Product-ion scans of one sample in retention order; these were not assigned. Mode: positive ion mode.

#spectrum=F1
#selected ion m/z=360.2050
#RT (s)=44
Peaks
[70.069, 100],[71.072, 4],[83.060, 5],[86.101, 6]
[98.064, 11],[120.083, 11],[136.099, 3],[137.105, 3]
[142.127, 11],[153.141, 3],[155.124, 6],[166.083, 3]
[229.158, 4],[263.160, 4]

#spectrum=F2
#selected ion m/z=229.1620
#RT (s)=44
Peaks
[70.069, 100],[83.064, 10],[86.091, 9],[86.099, 30]
[91.054, 10],[102.051, 9],[103.059, 12],[115.061, 26]
[116.073, 18],[130.070, 94],[143.078, 17],[155.065, 9]
[158.092, 16],[183.103, 19]

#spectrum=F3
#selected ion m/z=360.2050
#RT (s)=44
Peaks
[70.069, 100],[71.073, 10],[84.084, 5],[86.101, 11]
[98.065, 20],[120.085, 29],[121.088, 5],[126.063, 10]
[142.127, 27],[146.070, 5],[156.146, 6],[157.142, 7]
[263.150, 14],[264.150, 8]

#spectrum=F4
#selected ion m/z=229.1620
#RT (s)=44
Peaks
[68.056, 11],[70.069, 100],[86.099, 11],[91.057, 12]
[115.062, 18],[116.079, 16],[117.056, 20],[117.067, 12]
[118.068, 11],[130.069, 76],[153.068, 13],[158.091, 48]
[168.083, 20],[183.101, 18]

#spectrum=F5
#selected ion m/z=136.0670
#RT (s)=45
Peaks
[65.017, 3],[67.033, 3],[92.029, 52],[94.044, 6]
[109.056, 3],[119.040, 100],[120.043, 5],[136.068, 12]

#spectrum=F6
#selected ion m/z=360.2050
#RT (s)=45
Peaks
[70.069, 100],[71.075, 7],[86.101, 7],[91.059, 6]
[98.066, 12],[99.064, 6],[110.100, 6],[119.089, 7]
[120.086, 14],[142.127, 29],[148.065, 9],[156.144, 10]
[263.137, 6],[263.156, 13]

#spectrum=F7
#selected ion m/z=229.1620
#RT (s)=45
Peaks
[70.069, 93],[85.044, 13],[86.101, 17],[115.062, 33]
[118.070, 23],[130.070, 100],[131.075, 12],[143.075, 16]
[156.079, 25],[157.083, 16],[158.075, 21],[158.093, 54]
[182.089, 21],[183.097, 18]

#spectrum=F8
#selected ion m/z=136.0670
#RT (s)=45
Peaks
[65.017, 3],[67.033, 3],[92.029, 54],[94.045, 7]
[109.056, 3],[119.040, 100],[120.043, 6],[136.067, 12]

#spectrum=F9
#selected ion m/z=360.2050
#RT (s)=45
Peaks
[70.069, 100],[86.101, 6],[91.058, 5],[98.064, 17]
[104.056, 8],[120.087, 11],[121.089, 5],[130.068, 13]
[132.088, 5],[142.128, 51],[166.095, 5],[199.126, 17]
[263.151, 17],[346.221, 5]

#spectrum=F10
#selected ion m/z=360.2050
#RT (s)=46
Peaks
[70.070, 100],[71.071, 7],[80.048, 7],[84.084, 9]
[86.101, 15],[98.065, 12],[120.086, 35],[121.091, 10]
[132.086, 8],[142.129, 85],[152.063, 12],[166.096, 9]
[195.119, 7],[263.145, 13]

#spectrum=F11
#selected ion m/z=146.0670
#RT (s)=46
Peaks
[65.044, 4],[77.041, 5],[78.046, 2],[89.043, 17]
[90.050, 9],[91.058, 100],[92.062, 9],[104.065, 3]
[116.061, 3],[117.063, 37],[118.069, 23],[128.061, 3]
[144.079, 3]

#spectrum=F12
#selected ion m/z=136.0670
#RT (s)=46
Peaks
[65.018, 3],[67.033, 3],[77.015, 2],[92.029, 41]
[94.045, 5],[109.056, 3],[119.040, 100],[120.042, 5]
[136.067, 14]

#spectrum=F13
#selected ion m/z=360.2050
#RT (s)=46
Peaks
[70.069, 100],[82.071, 5],[86.102, 4],[98.067, 7]
[105.074, 5],[116.077, 4],[120.085, 14],[124.117, 6]
[126.062, 7],[139.093, 6],[142.129, 68],[155.120, 6]
[156.147, 4],[263.143, 7]

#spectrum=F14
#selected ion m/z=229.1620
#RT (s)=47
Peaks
[70.070, 98],[86.101, 30],[91.059, 33],[103.059, 26]
[110.064, 22],[115.058, 47],[116.074, 31],[118.070, 24]
[130.071, 100],[131.070, 21],[143.083, 21],[156.079, 20]
[157.084, 24],[158.091, 29]

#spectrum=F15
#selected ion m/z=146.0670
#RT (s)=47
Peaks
[77.043, 6],[78.047, 4],[89.043, 19],[90.051, 13]
[91.058, 100],[92.062, 7],[104.062, 4],[115.062, 3]
[116.061, 4],[117.062, 40],[118.070, 23],[144.082, 3]

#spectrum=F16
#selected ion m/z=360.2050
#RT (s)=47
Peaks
[70.068, 100],[71.075, 10],[98.066, 25],[104.053, 6]
[116.077, 9],[120.085, 49],[124.115, 6],[130.071, 8]
[138.079, 6],[142.129, 90],[169.141, 6],[195.101, 10]
[216.136, 8],[263.150, 11]

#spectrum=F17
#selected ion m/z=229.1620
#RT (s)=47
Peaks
[70.070, 100],[71.072, 13],[84.087, 16],[86.103, 33]
[91.060, 13],[103.059, 15],[115.059, 35],[116.077, 30]
[118.070, 24],[141.074, 21],[143.075, 17],[158.090, 37]
[167.078, 17],[183.098, 28]

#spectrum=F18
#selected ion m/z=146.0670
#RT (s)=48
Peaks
[65.042, 3],[77.042, 6],[78.046, 4],[89.043, 18]
[90.050, 14],[91.058, 100],[92.062, 4],[103.057, 2]
[104.065, 2],[116.060, 5],[117.063, 35],[118.069, 18]
[119.078, 3]

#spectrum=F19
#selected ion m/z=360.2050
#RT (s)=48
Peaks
[70.069, 100],[71.072, 9],[84.084, 9],[86.102, 13]
[98.069, 10],[108.068, 7],[120.087, 19],[133.914, 7]
[142.129, 77],[143.126, 6],[177.111, 8],[214.134, 5]
[246.215, 6],[263.136, 16]

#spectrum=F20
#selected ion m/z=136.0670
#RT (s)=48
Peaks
[65.016, 4],[67.033, 3],[91.060, 5],[92.029, 41]
[94.044, 6],[119.041, 100],[120.043, 5],[136.068, 12]

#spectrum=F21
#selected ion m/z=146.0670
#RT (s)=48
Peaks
[65.042, 3],[77.042, 6],[78.046, 3],[89.043, 17]
[90.050, 16],[91.059, 100],[92.061, 4],[103.056, 2]
[104.062, 2],[116.061, 5],[117.063, 39],[118.069, 23]
[144.083, 3]

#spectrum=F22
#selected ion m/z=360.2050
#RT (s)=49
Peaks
[70.069, 100],[104.055, 6],[110.073, 9],[120.087, 14]
[124.116, 10],[126.061, 9],[142.126, 82],[147.118, 7]
[155.121, 9],[166.095, 6],[185.068, 6],[188.076, 6]
[241.199, 15],[263.150, 11]

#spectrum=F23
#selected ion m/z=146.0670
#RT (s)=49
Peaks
[65.043, 3],[77.043, 7],[89.042, 15],[90.049, 12]
[91.059, 100],[92.063, 8],[103.056, 3],[104.062, 4]
[115.056, 3],[116.062, 4],[117.062, 35],[118.071, 17]
[144.083, 2]

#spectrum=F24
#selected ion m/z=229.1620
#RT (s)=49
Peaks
[70.069, 100],[84.049, 22],[85.049, 22],[86.100, 42]
[115.061, 28],[116.075, 41],[117.065, 30],[130.070, 74]
[143.076, 24],[157.078, 26],[158.094, 33],[168.082, 21]
[183.083, 20],[183.098, 27]

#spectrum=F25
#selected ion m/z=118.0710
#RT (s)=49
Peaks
[65.043, 4],[77.043, 100],[78.046, 7],[89.043, 8]
[90.050, 4],[91.058, 61],[92.062, 4],[93.061, 2]
[102.050, 5],[103.059, 37],[104.059, 4],[118.070, 10]

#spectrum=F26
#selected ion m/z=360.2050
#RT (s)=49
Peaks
[70.070, 100],[84.084, 8],[86.102, 27],[98.065, 13]
[116.079, 11],[120.085, 27],[124.112, 8],[130.070, 8]
[142.130, 51],[143.133, 7],[146.069, 10],[169.083, 9]
[263.141, 8],[263.151, 8]

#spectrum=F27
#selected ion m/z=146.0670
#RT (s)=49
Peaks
[65.043, 4],[77.042, 8],[78.045, 3],[89.043, 18]
[90.050, 10],[91.058, 100],[92.061, 5],[104.062, 4]
[116.061, 6],[117.062, 37],[118.069, 18],[128.059, 2]

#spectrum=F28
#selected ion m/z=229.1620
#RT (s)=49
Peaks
[70.069, 47],[86.100, 27],[103.057, 29],[115.058, 44]
[116.076, 39],[118.070, 26],[130.070, 100],[131.075, 37]
[143.077, 29],[157.082, 35],[158.094, 48],[159.089, 16]
[182.102, 22],[183.097, 51]

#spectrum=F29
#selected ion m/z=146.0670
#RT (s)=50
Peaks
[65.042, 4],[77.043, 9],[89.044, 15],[90.050, 18]
[91.058, 100],[92.062, 8],[101.043, 2],[103.059, 3]
[104.062, 2],[116.061, 6],[117.063, 38],[118.069, 18]
[128.061, 2],[144.081, 3]

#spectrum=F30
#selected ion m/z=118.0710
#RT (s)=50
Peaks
[65.042, 4],[77.043, 100],[78.046, 6],[89.042, 7]
[90.050, 5],[91.059, 59],[92.060, 4],[93.062, 3]
[102.051, 6],[103.059, 40],[104.059, 3],[118.070, 8]

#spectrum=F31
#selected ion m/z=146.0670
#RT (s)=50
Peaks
[65.043, 4],[77.043, 9],[78.044, 5],[89.043, 20]
[90.050, 12],[91.058, 100],[92.063, 6],[101.044, 2]
[103.057, 5],[104.062, 5],[116.063, 5],[117.062, 35]
[118.069, 19],[144.084, 3]

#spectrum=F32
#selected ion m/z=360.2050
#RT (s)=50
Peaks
[70.069, 100],[86.099, 11],[94.068, 9],[98.066, 14]
[109.081, 12],[120.084, 30],[122.101, 12],[124.114, 10]
[126.061, 13],[142.126, 100],[155.122, 12],[169.083, 30]
[205.077, 14],[263.153, 28]

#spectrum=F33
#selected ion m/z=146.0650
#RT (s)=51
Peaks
[89.043, 19],[90.050, 13],[91.058, 100],[92.061, 6]
[103.059, 2],[104.061, 6],[115.059, 3],[116.061, 8]
[117.062, 53],[118.069, 25],[128.057, 5],[144.079, 5]
[146.067, 2]

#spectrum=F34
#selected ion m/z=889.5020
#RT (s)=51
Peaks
[136.081, 8],[155.087, 21],[217.141, 28],[229.162, 100]
[230.166, 9],[235.151, 12],[245.137, 14],[263.147, 15]
[286.185, 35],[337.233, 5],[383.240, 83],[384.242, 14]
[530.312, 5],[627.367, 5]

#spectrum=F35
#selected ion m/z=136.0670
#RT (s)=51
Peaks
[65.015, 3],[67.032, 5],[77.017, 2],[77.043, 4]
[91.058, 11],[92.029, 47],[93.058, 2],[94.046, 10]
[109.052, 2],[119.040, 100],[120.043, 7],[136.068, 15]

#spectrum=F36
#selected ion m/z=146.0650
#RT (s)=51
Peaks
[65.043, 3],[77.043, 9],[78.046, 6],[89.043, 17]
[90.049, 19],[91.058, 100],[92.062, 8],[103.057, 3]
[104.062, 4],[116.062, 3],[117.062, 43],[118.070, 24]
[128.059, 4],[144.080, 3]

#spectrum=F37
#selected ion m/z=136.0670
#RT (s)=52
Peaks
[65.017, 2],[65.043, 4],[67.032, 3],[77.017, 3]
[82.042, 4],[91.060, 8],[92.029, 44],[94.045, 6]
[105.032, 2],[107.053, 7],[109.056, 3],[119.040, 100]
[120.040, 5],[136.068, 18]

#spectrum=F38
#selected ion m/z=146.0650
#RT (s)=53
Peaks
[65.043, 5],[77.043, 9],[78.047, 4],[89.043, 13]
[90.050, 13],[91.058, 100],[92.062, 7],[104.061, 3]
[116.063, 5],[117.062, 31],[118.070, 18],[144.081, 2]
[146.065, 2]

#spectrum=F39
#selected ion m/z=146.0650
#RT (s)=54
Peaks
[65.043, 4],[77.043, 15],[78.046, 5],[89.044, 18]
[90.050, 14],[91.059, 100],[92.061, 9],[104.059, 5]
[116.061, 4],[117.062, 40],[118.068, 22],[128.058, 3]
[144.085, 3],[146.068, 4]

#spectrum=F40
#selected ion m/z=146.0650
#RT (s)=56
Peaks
[65.042, 3],[77.043, 19],[78.046, 10],[89.042, 21]
[90.050, 13],[91.058, 100],[92.061, 10],[103.056, 6]
[104.063, 6],[116.062, 9],[117.062, 44],[118.069, 21]
[144.080, 2],[146.064, 8]

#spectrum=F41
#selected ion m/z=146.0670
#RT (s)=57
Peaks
[65.042, 9],[77.042, 25],[78.045, 10],[89.042, 12]
[90.050, 17],[91.058, 100],[92.063, 7],[103.051, 3]
[104.063, 3],[116.066, 4],[117.063, 42],[118.068, 22]
[128.053, 3],[146.067, 4]

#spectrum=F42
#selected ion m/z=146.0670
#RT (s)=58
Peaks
[65.043, 6],[77.043, 15],[78.047, 8],[89.043, 17]
[90.050, 15],[91.058, 100],[92.061, 7],[103.054, 6]
[103.063, 3],[104.058, 7],[117.062, 39],[118.069, 22]
[128.063, 4],[146.066, 8]

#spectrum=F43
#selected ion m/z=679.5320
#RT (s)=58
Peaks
[100.117, 40],[182.161, 28],[209.172, 72],[210.157, 95]
[211.160, 10],[226.200, 14],[326.290, 19],[336.239, 18]
[337.230, 9],[435.345, 15],[452.373, 14],[552.465, 9]
[661.519, 17],[679.530, 100]

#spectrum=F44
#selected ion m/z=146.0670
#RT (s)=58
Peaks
[65.042, 9],[77.043, 15],[78.045, 8],[89.043, 12]
[90.050, 11],[91.059, 100],[92.061, 6],[103.058, 3]
[104.063, 2],[115.060, 3],[116.065, 4],[117.063, 36]
[118.068, 22],[146.065, 8]

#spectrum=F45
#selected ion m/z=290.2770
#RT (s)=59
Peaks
[74.063, 2],[88.080, 100],[89.083, 3],[118.091, 12]
[130.070, 7],[242.256, 71],[243.259, 12],[272.268, 2]
[290.279, 2]

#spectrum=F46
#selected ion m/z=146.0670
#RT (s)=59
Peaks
[65.040, 4],[65.045, 3],[77.042, 18],[78.045, 5]
[89.043, 23],[90.050, 13],[91.059, 100],[92.063, 7]
[103.057, 5],[116.063, 9],[117.062, 34],[118.070, 23]
[128.065, 4],[144.083, 5]

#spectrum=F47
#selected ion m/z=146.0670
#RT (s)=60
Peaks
[65.044, 3],[77.043, 7],[78.047, 4],[89.042, 19]
[90.051, 12],[91.058, 100],[92.063, 5],[103.059, 4]
[104.058, 3],[116.062, 3],[117.062, 35],[118.069, 20]
[128.055, 6],[144.077, 4]

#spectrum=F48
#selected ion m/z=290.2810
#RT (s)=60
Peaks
[74.063, 3],[88.080, 100],[89.084, 2],[118.091, 12]
[130.070, 6],[132.050, 2],[242.256, 65],[243.259, 10]

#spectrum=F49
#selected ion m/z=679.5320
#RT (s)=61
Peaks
[100.117, 39],[182.160, 30],[209.172, 79],[210.157, 98]
[211.160, 9],[226.198, 10],[326.289, 19],[336.239, 20]
[337.230, 10],[435.344, 17],[436.336, 9],[452.374, 14]
[661.518, 19],[679.531, 100]

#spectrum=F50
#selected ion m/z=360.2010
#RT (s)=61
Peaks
[70.069, 100],[86.101, 22],[96.086, 29],[102.059, 28]
[103.058, 32],[120.085, 35],[130.070, 25],[142.116, 29]
[142.130, 91],[156.140, 54],[157.146, 55],[170.062, 28]
[182.088, 29],[187.086, 25]

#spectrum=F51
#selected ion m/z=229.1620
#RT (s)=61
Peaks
[70.069, 39],[77.040, 6],[84.050, 15],[97.082, 7]
[98.064, 7],[115.061, 7],[125.074, 100],[126.081, 7]
[130.071, 16],[153.108, 17],[158.096, 13],[167.084, 5]
[181.103, 35],[183.101, 13]

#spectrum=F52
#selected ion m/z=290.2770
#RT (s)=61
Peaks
[74.064, 3],[88.080, 100],[118.091, 14],[130.069, 3]
[242.256, 72],[243.259, 11]

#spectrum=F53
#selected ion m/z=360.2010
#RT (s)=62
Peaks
[70.068, 94],[86.100, 32],[100.082, 27],[103.060, 37]
[112.103, 24],[120.072, 22],[120.086, 29],[128.054, 22]
[142.127, 100],[144.074, 22],[146.065, 23],[156.144, 51]
[157.147, 33],[170.068, 33]

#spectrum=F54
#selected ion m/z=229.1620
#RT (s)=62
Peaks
[70.069, 45],[84.047, 22],[115.060, 15],[117.063, 7]
[125.076, 100],[126.079, 10],[129.076, 6],[130.069, 32]
[144.089, 7],[153.107, 18],[157.083, 12],[158.089, 16]
[181.104, 34],[182.100, 7]

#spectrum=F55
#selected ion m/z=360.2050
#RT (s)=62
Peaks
[70.069, 100],[86.097, 22],[91.060, 17],[98.067, 16]
[120.083, 23],[130.071, 41],[142.127, 47],[156.144, 24]
[157.147, 27],[169.074, 21],[170.067, 41],[188.070, 17]
[197.127, 23],[215.083, 18]

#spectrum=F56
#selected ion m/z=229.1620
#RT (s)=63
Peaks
[70.068, 32],[84.048, 27],[91.057, 11],[103.058, 15]
[115.058, 31],[117.067, 12],[125.076, 100],[130.070, 47]
[131.073, 13],[144.082, 12],[153.108, 12],[158.090, 10]
[181.102, 62],[182.102, 8]

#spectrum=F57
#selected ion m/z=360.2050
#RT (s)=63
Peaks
[70.069, 100],[74.065, 22],[98.065, 26],[118.071, 21]
[120.084, 22],[130.070, 29],[142.131, 26],[144.085, 21]
[146.066, 23],[156.145, 26],[157.148, 32],[158.086, 20]
[169.082, 23],[170.067, 47]

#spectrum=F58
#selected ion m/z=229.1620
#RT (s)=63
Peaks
[70.070, 38],[84.049, 10],[91.057, 9],[115.060, 20]
[125.077, 100],[126.076, 8],[130.071, 31],[132.084, 11]
[143.069, 8],[158.089, 9],[167.078, 7],[181.104, 48]
[182.109, 7],[183.096, 12]

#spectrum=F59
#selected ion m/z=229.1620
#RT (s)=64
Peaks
[70.069, 62],[91.057, 17],[115.060, 27],[117.063, 19]
[125.076, 100],[126.077, 14],[128.048, 10],[129.074, 11]
[130.070, 41],[132.078, 11],[153.110, 12],[157.083, 11]
[181.105, 43],[183.098, 17]

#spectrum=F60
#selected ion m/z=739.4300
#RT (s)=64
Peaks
[70.069, 23],[84.048, 34],[84.085, 58],[86.100, 23]
[102.059, 44],[115.091, 41],[129.107, 70],[136.081, 100]
[226.126, 66],[240.143, 11],[247.116, 14],[249.167, 21]
[254.256, 16],[389.197, 11]

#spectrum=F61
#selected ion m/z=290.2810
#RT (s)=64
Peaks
[74.063, 3],[88.080, 100],[89.083, 3],[91.058, 2]
[118.091, 12],[130.070, 5],[242.256, 69],[243.259, 10]
[272.267, 3]

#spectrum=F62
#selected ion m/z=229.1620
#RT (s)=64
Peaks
[70.068, 68],[84.050, 17],[103.059, 14],[115.058, 40]
[117.061, 18],[125.076, 100],[130.068, 43],[132.086, 18]
[142.072, 14],[143.079, 18],[153.109, 22],[158.091, 19]
[181.084, 16],[181.105, 25]

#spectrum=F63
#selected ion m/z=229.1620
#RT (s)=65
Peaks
[70.069, 29],[84.048, 11],[115.058, 16],[117.063, 8]
[125.075, 100],[128.062, 9],[129.068, 8],[130.071, 21]
[144.083, 9],[153.105, 9],[157.081, 13],[181.105, 44]
[183.099, 11],[183.150, 8]

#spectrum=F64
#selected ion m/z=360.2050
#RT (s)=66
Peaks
[70.068, 100],[74.064, 36],[86.099, 47],[91.054, 32]
[102.059, 78],[107.083, 26],[120.070, 72],[120.082, 41]
[121.107, 47],[129.074, 29],[142.127, 33],[156.148, 38]
[157.145, 73],[170.065, 27]

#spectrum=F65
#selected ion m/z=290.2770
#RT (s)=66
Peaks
[88.080, 100],[89.084, 3],[91.058, 6],[105.075, 3]
[118.091, 12],[119.077, 4],[120.082, 2],[130.071, 5]
[158.067, 3],[242.256, 85],[243.261, 10]

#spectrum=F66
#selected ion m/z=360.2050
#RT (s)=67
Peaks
[70.070, 81],[74.062, 27],[88.043, 23],[91.059, 32]
[106.055, 100],[110.064, 23],[118.069, 31],[130.070, 26]
[135.057, 30],[157.143, 29],[170.066, 36],[188.007, 27]
[213.883, 23],[217.107, 29]

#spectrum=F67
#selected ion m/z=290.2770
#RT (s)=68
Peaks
[74.063, 9],[77.042, 7],[88.080, 100],[89.084, 8]
[91.058, 14],[118.069, 7],[118.091, 15],[119.078, 14]
[120.085, 8],[130.072, 19],[132.061, 8],[156.081, 13]
[242.256, 62],[243.261, 13]

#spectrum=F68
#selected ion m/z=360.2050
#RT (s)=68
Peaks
[70.069, 100],[86.102, 27],[95.090, 40],[98.063, 45]
[102.055, 45],[106.053, 88],[107.090, 27],[115.079, 58]
[120.072, 40],[120.089, 55],[121.107, 30],[130.070, 21]
[156.140, 38],[165.075, 30]

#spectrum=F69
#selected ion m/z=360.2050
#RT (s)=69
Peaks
[70.069, 89],[85.051, 18],[91.058, 39],[95.090, 27]
[106.054, 100],[115.080, 26],[116.083, 21],[120.085, 20]
[130.072, 35],[144.085, 25],[150.136, 30],[170.070, 18]
[172.080, 20],[211.989, 25]

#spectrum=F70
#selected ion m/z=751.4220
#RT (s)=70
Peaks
[70.070, 4],[129.107, 5],[136.080, 8],[226.127, 5]
[364.230, 17],[365.232, 5],[382.184, 6],[410.234, 5]
[507.293, 21],[508.293, 5],[603.358, 4],[604.349, 100]
[605.348, 20],[751.418, 95]

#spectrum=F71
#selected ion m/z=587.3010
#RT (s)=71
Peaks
[70.069, 5],[183.155, 5],[203.059, 14],[273.139, 4]
[313.182, 5],[314.190, 6],[321.137, 6],[363.208, 8]
[407.229, 49],[408.231, 5],[409.246, 18],[421.159, 10]
[569.290, 6],[587.298, 100]

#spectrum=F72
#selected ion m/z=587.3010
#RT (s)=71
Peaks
[152.059, 7],[203.061, 20],[230.124, 5],[230.160, 5]
[243.108, 7],[263.151, 5],[313.187, 16],[407.233, 63]
[408.229, 12],[408.250, 7],[409.254, 22],[411.240, 5]
[421.161, 17],[587.299, 100]

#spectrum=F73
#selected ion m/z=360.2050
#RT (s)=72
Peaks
[77.041, 20],[84.050, 15],[93.075, 28],[95.090, 24]
[98.067, 16],[105.076, 17],[106.055, 100],[120.084, 24]
[140.075, 14],[144.087, 16],[147.096, 15],[148.003, 22]
[188.142, 17],[210.880, 20]

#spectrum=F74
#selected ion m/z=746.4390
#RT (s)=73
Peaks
[70.070, 24],[84.049, 32],[84.085, 38],[86.101, 18]
[102.059, 51],[115.092, 57],[129.107, 48],[136.081, 100]
[198.132, 16],[203.111, 15],[226.127, 74],[246.133, 13]
[247.115, 17],[249.168, 35]

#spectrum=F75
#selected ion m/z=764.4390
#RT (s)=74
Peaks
[70.069, 27],[84.049, 67],[84.084, 75],[102.060, 89]
[115.091, 35],[129.107, 100],[136.081, 94],[140.113, 18]
[185.134, 31],[226.126, 26],[254.259, 34],[572.792, 16]
[595.342, 24],[596.326, 20]

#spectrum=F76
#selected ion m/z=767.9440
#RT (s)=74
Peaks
[70.070, 18],[84.049, 11],[86.100, 8],[102.059, 5]
[115.092, 16],[136.081, 33],[140.111, 48],[141.115, 8]
[185.136, 100],[186.138, 5],[226.127, 16],[247.115, 6]
[296.171, 8],[550.401, 9]

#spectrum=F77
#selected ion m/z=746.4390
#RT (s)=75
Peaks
[70.069, 32],[84.049, 29],[86.101, 14],[102.060, 40]
[115.091, 100],[136.081, 85],[169.139, 11],[198.130, 15]
[226.127, 77],[231.105, 12],[247.118, 15],[249.167, 24]
[254.257, 14],[620.323, 12]

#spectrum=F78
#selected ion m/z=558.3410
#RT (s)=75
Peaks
[70.068, 11],[156.143, 10],[190.130, 10],[206.126, 10]
[263.145, 54],[300.942, 13],[334.283, 14],[360.197, 16]
[396.273, 16],[439.276, 36],[496.340, 100],[497.343, 22]
[540.321, 25],[558.336, 66]

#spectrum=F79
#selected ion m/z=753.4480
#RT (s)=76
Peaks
[70.070, 29],[84.047, 43],[84.085, 100],[86.099, 17]
[102.058, 83],[115.091, 57],[129.109, 67],[136.081, 98]
[226.127, 96],[249.167, 23],[254.250, 24],[263.148, 26]
[360.203, 17],[620.328, 20]

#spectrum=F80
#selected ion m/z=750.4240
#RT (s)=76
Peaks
[70.069, 38],[84.049, 74],[102.059, 100],[103.063, 13]
[115.092, 78],[136.080, 45],[137.085, 10],[226.127, 30]
[268.271, 21],[454.222, 32],[496.267, 15],[529.259, 10]
[567.298, 25],[730.379, 10]

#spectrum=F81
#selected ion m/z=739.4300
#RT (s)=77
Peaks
[70.069, 36],[84.049, 40],[86.101, 20],[101.075, 11]
[102.060, 38],[115.091, 98],[136.081, 100],[198.131, 11]
[226.127, 68],[231.106, 17],[247.117, 16],[249.167, 18]
[268.273, 16],[389.195, 11]

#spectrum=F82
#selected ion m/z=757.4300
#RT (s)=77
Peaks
[70.069, 61],[84.049, 60],[102.059, 95],[115.091, 100]
[136.079, 70],[199.113, 32],[226.127, 35],[227.112, 53]
[237.233, 25],[254.258, 28],[319.188, 18],[344.197, 38]
[482.245, 20],[595.336, 44]

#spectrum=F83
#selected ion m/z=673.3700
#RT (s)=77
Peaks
[237.128, 12],[334.186, 21],[349.182, 15],[402.247, 55]
[403.254, 12],[417.221, 35],[448.253, 38],[449.259, 11]
[462.246, 17],[545.310, 100],[546.309, 27],[628.350, 86]
[629.353, 26],[673.373, 97]

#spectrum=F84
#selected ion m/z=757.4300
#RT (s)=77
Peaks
[70.069, 70],[84.048, 79],[102.059, 75],[115.090, 100]
[136.081, 44],[199.114, 53],[226.125, 22],[227.111, 55]
[229.125, 37],[344.189, 32],[482.241, 29],[496.264, 16]
[595.342, 26],[684.358, 17]

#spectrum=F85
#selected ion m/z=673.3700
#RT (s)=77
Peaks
[237.128, 7],[334.184, 17],[349.183, 16],[402.248, 53]
[403.250, 9],[417.223, 24],[448.253, 29],[462.245, 15]
[545.311, 100],[546.313, 29],[628.348, 67],[629.349, 22]
[656.341, 9],[673.370, 87]

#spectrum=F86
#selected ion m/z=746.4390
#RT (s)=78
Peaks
[70.069, 32],[84.048, 36],[86.102, 17],[102.060, 49]
[115.092, 79],[136.081, 86],[169.140, 14],[198.130, 16]
[226.128, 100],[231.101, 15],[247.113, 16],[249.171, 19]
[254.258, 14],[389.187, 17]

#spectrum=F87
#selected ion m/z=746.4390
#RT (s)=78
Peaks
[70.068, 41],[84.049, 40],[86.102, 33],[102.059, 36]
[115.092, 82],[136.081, 100],[198.129, 25],[226.126, 70]
[231.105, 21],[246.132, 20],[247.116, 31],[249.171, 34]
[254.257, 27],[620.317, 18]

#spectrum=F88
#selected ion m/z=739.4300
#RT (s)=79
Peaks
[70.069, 36],[84.048, 52],[86.102, 25],[102.059, 43]
[115.092, 71],[119.054, 15],[136.080, 100],[141.107, 19]
[226.125, 46],[243.112, 18],[247.115, 14],[249.169, 29]
[268.271, 20],[620.325, 15]

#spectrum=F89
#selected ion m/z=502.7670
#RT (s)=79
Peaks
[91.057, 13],[102.061, 10],[107.054, 19],[119.053, 15]
[136.081, 100],[139.055, 9],[143.087, 12],[146.068, 12]
[171.081, 9],[184.211, 55],[185.217, 14],[188.077, 22]
[210.221, 11],[233.098, 14]

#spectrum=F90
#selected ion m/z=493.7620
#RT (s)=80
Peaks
[91.056, 24],[107.056, 20],[118.069, 20],[125.074, 22]
[136.078, 100],[138.060, 14],[145.068, 14],[151.088, 16]
[156.138, 17],[157.064, 16],[173.071, 20],[183.157, 15]
[184.212, 44],[232.080, 14]

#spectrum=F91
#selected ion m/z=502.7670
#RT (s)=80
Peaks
[91.059, 26],[97.079, 21],[97.106, 19],[98.089, 13]
[107.054, 19],[119.053, 25],[125.076, 17],[129.072, 13]
[136.081, 96],[143.087, 32],[146.064, 13],[171.080, 13]
[184.213, 100],[233.104, 15]
